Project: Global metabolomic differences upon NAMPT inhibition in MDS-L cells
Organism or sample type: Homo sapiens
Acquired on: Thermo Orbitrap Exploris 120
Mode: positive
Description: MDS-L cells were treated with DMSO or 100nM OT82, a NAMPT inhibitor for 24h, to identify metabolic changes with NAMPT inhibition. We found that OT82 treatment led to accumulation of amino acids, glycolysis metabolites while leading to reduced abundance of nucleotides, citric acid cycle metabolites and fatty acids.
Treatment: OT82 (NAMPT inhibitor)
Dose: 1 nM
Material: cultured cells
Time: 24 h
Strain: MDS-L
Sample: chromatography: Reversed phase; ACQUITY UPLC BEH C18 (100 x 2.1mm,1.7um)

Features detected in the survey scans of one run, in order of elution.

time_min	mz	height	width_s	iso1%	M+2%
0.03	181.994	3.2e4	4	-	-
0.04	105.520	2.2e5	2	-	-
0.04	348.947	3.1e4	4	-	-
0.05	109.522	1.8e5	6	-	-
0.05	112.967	1.6e5	9	-	-
0.05	282.910	1.6e5	6	-	-
0.05	100.932	5.6e4	4	-	-
0.05	96.515	4.5e4	5	-	-
0.05	118.943	4.1e4	4	-	-
0.05	89.008	5.0e5	7	-	-
0.05	144.982	3.9e5	6	-	-
0.05	107.020	2.1e5	3	-	-
0.05	105.016	1.6e5	5	-	-
0.05	142.959	1.6e5	6	-	-
0.05	276.897	1.5e5	7	-	-
0.05	181.988	1.4e5	6	-	-
0.05	110.519	1.3e5	5	-	-
0.05	149.988	1.2e5	3	-	-
0.05	116.524	1.2e5	5	-	-
0.05	188.000	9.4e4	4	-	-
0.05	129.979	8.9e4	6	-	-
0.05	158.972	7.8e4	6	-	-
0.05	239.995	4.4e4	5	-	-
0.05	197.001	3.6e4	5	-	-
0.05	69.495	3.3e4	5	-	-
0.05	243.159	3.0e4	6	-	-
0.05	299.913	3.0e4	3	-	-
0.05	92.006	2.9e4	5	-	-
0.05	141.015	2.9e4	5	-	-
0.06	180.990	4.2e5	5	19	-
0.06	167.999	3.8e5	6	-	-
0.06	105.520	3.3e5	3	-	-
0.06	138.480	1.8e5	6	-	-
0.06	146.980	1.7e5	4	-	-
0.06	152.995	1.3e5	6	-	-
0.06	241.884	1.1e5	7	-	-
0.06	285.894	9.4e4	3	-	-
0.06	117.530	9.1e4	5	-	-
0.06	456.168	8.5e4	4	-	-
0.06	101.020	7.5e4	5	-	-
